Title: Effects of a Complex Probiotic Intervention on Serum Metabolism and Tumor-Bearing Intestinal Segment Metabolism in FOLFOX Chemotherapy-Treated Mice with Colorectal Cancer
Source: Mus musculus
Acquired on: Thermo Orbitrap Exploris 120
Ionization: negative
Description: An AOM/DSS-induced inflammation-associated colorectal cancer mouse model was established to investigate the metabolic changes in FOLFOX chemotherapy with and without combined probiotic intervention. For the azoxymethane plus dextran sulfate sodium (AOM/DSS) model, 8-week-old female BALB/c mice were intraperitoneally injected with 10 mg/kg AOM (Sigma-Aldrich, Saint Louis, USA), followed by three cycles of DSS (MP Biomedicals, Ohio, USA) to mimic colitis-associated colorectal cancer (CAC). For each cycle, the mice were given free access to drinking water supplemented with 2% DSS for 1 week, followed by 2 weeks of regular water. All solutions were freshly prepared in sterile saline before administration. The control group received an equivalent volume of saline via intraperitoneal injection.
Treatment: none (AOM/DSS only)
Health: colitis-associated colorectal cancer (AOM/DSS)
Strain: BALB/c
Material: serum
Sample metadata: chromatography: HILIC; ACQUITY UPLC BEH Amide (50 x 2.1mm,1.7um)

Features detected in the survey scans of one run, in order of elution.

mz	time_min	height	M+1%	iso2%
474.305	0.67	3.9e5	-	-
329.087	0.67	3.9e5	-	-
125.060	0.67	3.8e5	-	-
404.191	0.67	3.5e5	-	-
427.196	0.67	3.1e5	-	-
145.014	0.67	2.9e5	-	-
279.159	0.67	2.8e5	-	-
249.025	0.67	2.5e5	-	-
299.076	0.68	1.8e6	19	-
228.027	0.68	1.7e6	-	-
103.003	0.68	1.6e6	-	-
263.043	0.68	1.4e6	-	-
555.271	0.68	1.1e6	-	-
984.624	0.68	1.1e6	57	62
223.045	0.68	1.0e6	-	-
337.149	0.68	9.7e5	-	-
512.268	0.68	9.6e5	-	-
195.050	0.68	7.9e5	-	-
926.608	0.68	7.7e5	42	-
871.687	0.68	7.0e5	-	-
159.029	0.68	6.5e5	-	-
761.578	0.68	5.9e5	-	-
265.040	0.68	5.0e5	-	-
230.024	0.68	5.0e5	-	-
901.541	0.68	4.7e5	-	-
405.114	0.68	4.1e5	-	-
1012.656	0.68	4.0e5	-	-
423.165	0.68	4.0e5	-	-
105.019	0.68	3.9e5	-	-
377.232	0.68	3.9e5	-	-
103.040	0.68	3.7e5	-	-
229.143	0.68	3.3e5	-	-
890.599	0.68	2.6e5	-	-
270.170	0.69	1.4e6	16	-
369.299	0.69	9.8e5	-	-
290.062	0.69	8.6e5	-	-
399.183	0.69	7.1e5	-	-
448.218	0.69	5.4e5	-	-
335.133	0.69	4.7e5	-	-
509.322	0.69	4.0e5	-	-
942.582	0.69	3.7e5	-	-
205.034	0.69	3.6e5	-	-
496.246	0.69	2.9e5	-	-
365.180	0.69	2.5e5	-	-
309.069	0.69	2.3e5	-	-
568.312	0.69	2.1e5	-	-
553.300	0.70	1.4e6	35	-
187.133	0.70	1.2e6	-	-
531.271	0.70	8.3e5	-	-
245.117	0.70	7.0e5	-	-
247.133	0.70	5.7e5	-	-
415.178	0.70	4.2e5	-	-
425.180	0.70	4.2e5	-	-
172.990	0.70	3.4e5	-	-
363.251	0.70	2.7e5	-	-
147.946	0.70	2.7e5	-	-
113.029	0.70	2.4e5	-	-
361.235	0.70	2.3e5	-	-
76.970	0.70	1.6e5	-	-
375.253	0.71	1.9e6	27	-
255.159	0.71	1.2e6	16	-
191.072	0.71	6.0e5	-	-
172.957	0.71	5.8e5	-	-
151.061	0.71	5.6e5	-	-
250.967	0.71	3.9e5	-	-
185.017	0.71	3.8e5	-	-
435.222	0.71	3.7e5	-	-
447.204	0.71	3.3e5	-	-
872.690	0.71	3.1e5	-	-
191.001	0.71	2.6e5	-	-
314.983	0.71	2.5e5	-	-
511.302	0.71	2.4e5	-	-
473.267	0.71	2.2e5	-	-
403.159	0.73	6.9e5	-	-
277.073	0.73	6.3e5	-	-
309.117	0.73	4.5e5	-	-
367.284	0.73	4.5e5	-	-
102.019	0.73	2.8e5	-	-
112.015	0.73	2.7e5	-	-
232.924	0.73	2.4e5	-	-
790.536	0.73	2.3e5	-	-
409.306	0.73	2.2e5	-	-
313.092	0.74	1.3e6	17	-
180.033	0.74	1.2e6	-	-
91.055	0.74	8.2e5	-	-
135.045	0.74	5.2e5	-	-
321.137	0.74	2.7e5	-	-
399.253	0.74	1.4e5	-	-
140.010	0.75	8.8e5	-	-
315.082	0.75	3.6e5	-	-
753.454	0.75	2.7e5	-	-
765.457	0.75	2.4e5	57	-
97.004	0.75	2.0e5	-	-
124.971	0.75	1.9e5	-	-
249.061	0.75	1.9e5	-	-
172.036	0.75	1.6e5	-	-
500.292	0.75	1.5e5	-	-
537.287	0.76	9.4e5	31	-
217.047	0.76	2.2e5	-	-
843.549	0.76	2.2e5	-	-
